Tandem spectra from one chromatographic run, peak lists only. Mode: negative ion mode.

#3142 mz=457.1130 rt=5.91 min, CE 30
86.8799 <39> 127.0484 <38>
162.8932 <330> 174.9556 <50>
238.7410 <45> 270.7917 <41>
307.9150 <43> 355.1561 <41>
409.0228 <62> 425.1237 <999>

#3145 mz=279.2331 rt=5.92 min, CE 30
261.2224 <15> 279.2330 <999>

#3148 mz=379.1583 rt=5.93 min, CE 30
84.9385 <191> 99.9257 <387>
100.9335 <321> 116.9284 <999>
146.9610 <139> 174.9560 <683>
317.1577 <133> 335.1687 <116>
361.1475 <95> 379.1583 <415>

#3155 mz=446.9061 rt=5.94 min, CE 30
146.9613 <57> 174.9560 <999>
242.9437 <74>

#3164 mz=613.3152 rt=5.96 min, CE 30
79.9552 <286> 98.9095 <294>
158.8246 <340> 167.8392 <399>
174.9559 <314> 190.9459 <358>
195.9454 <351> 289.3174 <293>
409.1906 <999> 510.3098 <303>

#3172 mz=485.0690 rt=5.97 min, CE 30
112.9853 <818> 240.9989 <544>
248.9889 <901> 265.7914 <494>
269.2492 <790> 307.0108 <593>
309.0072 <545> 313.7239 <460>
322.2584 <551> 367.0291 <999>

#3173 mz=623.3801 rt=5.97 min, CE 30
92.0263 <35> 103.8589 <33>
110.1472 <31> 151.0400 <999>
174.9562 <38> 275.9908 <33>
314.1681 <31> 350.8429 <57>
616.3027 <39>

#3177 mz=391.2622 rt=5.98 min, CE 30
83.9621 <96> 102.9568 <232>
112.9856 <119> 186.9297 <591>
186.9393 <999> 254.9158 <220>
254.9280 <329>

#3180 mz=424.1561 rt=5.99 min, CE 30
84.9383 <59> 99.9257 <905>
100.9335 <999> 116.9284 <318>
144.9233 <143> 198.8401 <45>
317.1580 <56> 335.1685 <78>
379.1581 <435> 402.2199 <45>

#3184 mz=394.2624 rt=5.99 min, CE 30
89.0361 <386> 145.9415 <999>
181.1820 <440> 189.9316 <455>
203.9073 <466> 288.9419 <483>

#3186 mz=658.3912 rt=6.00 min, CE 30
99.9255 <66> 100.9333 <53>
112.9854 <66> 116.9284 <174>
311.8661 <39> 317.1577 <48>
335.1695 <85> 343.1366 <52>
361.1479 <131> 379.1583 <999>

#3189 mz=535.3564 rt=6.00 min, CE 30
114.1027 <860> 140.9579 <845>
220.9221 <999> 255.7811 <802>
256.9506 <860>

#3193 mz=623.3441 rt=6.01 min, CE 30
102.0795 <39> 117.9268 <45>
151.0400 <999> 239.9285 <40>
281.2480 <54> 304.1681 <42>
350.8433 <124> 418.8306 <75>
420.3928 <43> 578.5955 <53>

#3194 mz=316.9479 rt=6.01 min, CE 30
112.9854 <999>

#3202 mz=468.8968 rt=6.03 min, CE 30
112.9855 <999> 175.1861 <38>
180.9727 <148> 239.9250 <43>
325.7752 <39> 364.2650 <36>
407.1080 <42> 407.1420 <43>
464.3656 <41> 465.4203 <41>

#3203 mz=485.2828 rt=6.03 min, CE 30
112.9853 <85> 146.8119 <41>
160.9006 <42> 248.9884 <56>
269.2481 <101> 312.7087 <42>
333.2729 <43> 356.6643 <42>
367.0276 <48> 485.2840 <999>

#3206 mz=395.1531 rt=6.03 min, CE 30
100.9332 <522> 102.9485 <232>
134.0716 <149> 146.9385 <812>
146.9608 <189> 174.9558 <533>
190.9288 <243> 308.9475 <143>
345.1533 <275> 363.1639 <999>

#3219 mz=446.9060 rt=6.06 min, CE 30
146.9609 <58> 174.9560 <999>
242.9438 <93> 379.1589 <23>

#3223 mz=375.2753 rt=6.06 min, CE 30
102.9567 <999> 112.9855 <192>
148.8167 <59> 148.8349 <181>
148.8579 <51> 168.2007 <40>
310.3680 <39> 367.8967 <44>

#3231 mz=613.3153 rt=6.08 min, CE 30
151.0402 <611> 166.8942 <650>
194.0324 <589> 299.7981 <612>
409.1904 <999> 423.0437 <650>
477.3041 <913> 517.7291 <620>
532.8583 <608> 573.7761 <655>

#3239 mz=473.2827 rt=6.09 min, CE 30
148.8116 <71> 148.8187 <158>
148.8259 <147> 148.8340 <315>
148.8415 <153> 148.8492 <135>
148.8560 <105> 199.1991 <59>
327.1438 <63> 473.2827 <999>

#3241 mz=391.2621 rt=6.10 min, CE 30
78.0042 <134> 81.0407 <115>
85.0067 <118> 102.9566 <342>
112.9854 <136> 186.9293 <796>
186.9388 <999> 210.8200 <144>
254.9267 <551>

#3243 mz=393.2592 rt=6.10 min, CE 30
97.0891 <809> 104.9537 <999>
124.1198 <661> 130.8450 <688>
181.1807 <698> 346.7693 <797>

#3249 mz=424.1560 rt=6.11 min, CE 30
99.9257 <623> 100.9335 <999>
116.9281 <276> 136.8845 <72>
144.9231 <151> 202.9385 <71>
361.1482 <102> 379.1573 <372>
400.1710 <78> 406.0294 <82>

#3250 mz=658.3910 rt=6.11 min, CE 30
99.9254 <96> 112.9854 <151>
116.9282 <160> 248.9611 <97>
317.1592 <111> 327.2899 <91>
343.1371 <87> 361.1487 <151>
379.1576 <999> 409.0566 <99>

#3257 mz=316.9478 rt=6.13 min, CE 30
112.9855 <999>

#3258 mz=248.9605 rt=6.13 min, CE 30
94.8319 <23> 112.9855 <999>
138.6607 <23> 173.4819 <31>
173.4898 <89> 211.6313 <20>
243.3593 <27>

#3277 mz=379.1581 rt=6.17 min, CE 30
84.9386 <109> 99.9256 <212>
100.9335 <167> 116.9284 <493>
146.9611 <145> 174.9560 <999>
317.1580 <78> 343.1390 <43>
361.1487 <58> 379.1588 <178>

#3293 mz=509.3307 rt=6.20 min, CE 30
96.9597 <45> 96.9694 <14>
106.8960 <14> 129.9744 <11>
174.9559 <27> 182.0100 <13>
304.9138 <25> 363.7947 <12>
411.8669 <12> 509.3308 <999>

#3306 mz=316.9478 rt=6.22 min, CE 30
112.9854 <999>

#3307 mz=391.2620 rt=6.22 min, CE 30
102.9565 <547> 112.9854 <263>
134.1488 <155> 186.9290 <951>
186.9388 <999> 199.0853 <180>
232.1516 <205> 254.9270 <340>
354.0951 <200>

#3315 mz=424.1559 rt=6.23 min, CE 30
99.9257 <898> 100.9336 <999>
116.9281 <330> 144.0125 <88>
144.9229 <210> 155.0097 <91>
184.1158 <87> 212.7863 <88>
317.1602 <96> 379.1582 <493>

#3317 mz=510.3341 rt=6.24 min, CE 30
96.8803 <29> 96.9599 <43>
156.9762 <28> 207.9221 <29>
227.2649 <30> 233.8269 <31>
251.1821 <27> 398.3708 <29>
479.4706 <30> 510.3335 <999>

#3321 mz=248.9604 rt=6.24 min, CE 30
78.7126 <24> 94.7261 <24>
111.0629 <29> 112.9854 <999>
117.0599 <23> 121.5622 <22>
131.5377 <25> 173.2336 <22>
173.4865 <89> 221.5432 <27>

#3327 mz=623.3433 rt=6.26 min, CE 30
78.9588 <402> 139.8216 <389>
151.0397 <823> 176.1048 <345>
270.1567 <364> 350.8439 <421>
357.0889 <999> 382.0536 <391>

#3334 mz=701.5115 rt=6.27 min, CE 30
96.0459 <151> 112.9856 <242>
127.0514 <398> 130.9908 <157>
145.0623 <176> 150.8221 <178>
264.0547 <151> 554.6534 <162>
701.5117 <999>

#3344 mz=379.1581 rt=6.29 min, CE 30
84.9383 <82> 99.9256 <111>
100.9334 <82> 116.9283 <298>
146.9612 <191> 174.9560 <999>
317.1584 <63> 343.1385 <30>
361.1485 <28> 379.1582 <123>

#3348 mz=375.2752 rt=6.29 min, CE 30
85.8844 <31> 102.9567 <999>
112.9855 <211> 141.9179 <31>
170.9438 <37> 245.0111 <30>

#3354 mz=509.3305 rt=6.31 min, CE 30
96.9598 <31> 157.1756 <13>
174.9559 <25> 253.8294 <14>
257.7868 <12> 261.9011 <13>
304.9140 <36> 406.4572 <12>
420.3391 <13> 509.3307 <999>

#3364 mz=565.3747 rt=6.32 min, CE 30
76.2272 <106> 76.2675 <105>
79.2331 <85> 103.4273 <97>
114.5399 <88> 151.4337 <87>
173.4884 <999> 186.1857 <97>
280.2373 <132> 453.6817 <99>

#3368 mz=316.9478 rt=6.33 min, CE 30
112.9855 <999>

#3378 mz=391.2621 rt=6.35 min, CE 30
102.9566 <425> 112.9853 <298>
186.9291 <607> 186.9386 <999>
254.9269 <453> 382.2827 <183>

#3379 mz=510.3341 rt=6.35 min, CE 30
96.9686 <48> 100.0631 <52>
136.1365 <47> 216.0921 <48>
272.0228 <58> 354.2709 <52>
407.7264 <45> 423.8684 <55>
456.4706 <48> 510.3341 <999>

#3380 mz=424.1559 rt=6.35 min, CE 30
79.0686 <110> 84.9903 <107>
92.0851 <92> 97.9265 <108>
99.9257 <704> 100.9335 <999>
116.9282 <306> 379.1582 <435>

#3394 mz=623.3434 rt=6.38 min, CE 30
78.9587 <678> 151.0396 <509>
151.1698 <465> 159.8385 <482>
282.3515 <553> 325.8661 <548>
335.0013 <469> 350.8415 <953>
357.0893 <999> 623.3499 <677>

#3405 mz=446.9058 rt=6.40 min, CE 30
146.9608 <57> 174.9560 <999>
242.9431 <87> 407.7940 <21>

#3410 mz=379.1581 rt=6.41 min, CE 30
82.9688 <31> 84.9384 <32>
99.9256 <104> 100.9333 <84>
116.9284 <223> 146.9610 <238>
174.9560 <999> 212.1266 <24>
335.1692 <31> 379.1590 <76>

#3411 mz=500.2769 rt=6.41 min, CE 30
79.9570 <33> 80.9648 <15>
219.8456 <12> 270.2949 <10>
283.2644 <219> 284.2678 <433>
420.3217 <14> 446.6946 <10>
486.8297 <10> 500.2771 <999>

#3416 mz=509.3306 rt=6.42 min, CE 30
96.9599 <37> 174.9556 <50>
198.2327 <15> 244.8155 <18>
297.1646 <19> 304.9145 <31>
348.8762 <18> 399.4495 <17>
496.1797 <19> 509.3306 <999>

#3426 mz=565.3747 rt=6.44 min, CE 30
82.0671 <167> 148.8338 <999>
157.0115 <573> 160.8446 <182>
196.9457 <211> 280.2359 <185>
318.0359 <207> 384.0533 <187>
544.7887 <208>

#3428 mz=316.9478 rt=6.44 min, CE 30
112.9855 <999>

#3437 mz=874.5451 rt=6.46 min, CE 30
171.1027 <99> 209.1175 <87>
242.9148 <90> 269.1575 <80>
279.2333 <999> 328.1404 <87>
382.3224 <93> 686.1866 <89>

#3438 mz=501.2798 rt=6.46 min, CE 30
92.9277 <105> 102.9565 <115>
197.2424 <39> 228.9026 <51>
283.2645 <521> 284.2680 <101>
285.2707 <138> 407.8556 <36>
478.3002 <36> 501.2760 <999>

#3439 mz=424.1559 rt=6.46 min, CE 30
84.9905 <147> 99.9258 <721>
100.9336 <999> 116.9280 <342>
143.9601 <111> 243.2031 <123>
361.1460 <128> 379.1584 <426>
406.6941 <105> 410.6674 <126>

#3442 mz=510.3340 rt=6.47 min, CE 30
107.1013 <61> 148.8331 <337>
148.8507 <87> 198.9839 <55>
423.0982 <79> 450.0118 <58>
510.3341 <999>

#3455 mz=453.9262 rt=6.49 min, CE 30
112.9855 <999> 113.9888 <230>
184.1088 <97> 192.9411 <112>
277.0449 <102> 285.8802 <104>
305.8992 <95> 379.4285 <109>

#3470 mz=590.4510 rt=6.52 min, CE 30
112.9853 <577> 260.3219 <142>
405.8488 <182> 407.2313 <160>
590.4502 <999>

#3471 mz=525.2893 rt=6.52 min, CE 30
79.9570 <36> 151.0324 <28>
186.8687 <28> 216.2761 <28>
309.2600 <30> 309.2800 <556>
318.0421 <28> 341.0673 <34>
347.1959 <29> 525.2894 <999>

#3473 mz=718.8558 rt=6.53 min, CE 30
100.0713 <153> 120.1065 <131>
147.9560 <149> 174.9562 <768>
242.9441 <999> 276.9301 <142>
310.9325 <281> 339.0705 <134>
543.1982 <157> 685.4554 <138>

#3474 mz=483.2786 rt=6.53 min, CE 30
148.8174 <179> 148.8230 <139>
148.8284 <352> 148.8357 <438>
148.8413 <221> 148.8472 <185>
209.1225 <124> 283.2640 <245>
289.0595 <138> 483.2782 <999>

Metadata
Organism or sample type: Helicoverpa armigera
MS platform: Thermo Fusion Tribrid Orbitrap
Sample: medium: artificial diet; material: whole larvae; time: late response (48 h); treatment: artificial diet with rCanPI-7 protease inhibitor; method: negative mode; sample source: Late
Project: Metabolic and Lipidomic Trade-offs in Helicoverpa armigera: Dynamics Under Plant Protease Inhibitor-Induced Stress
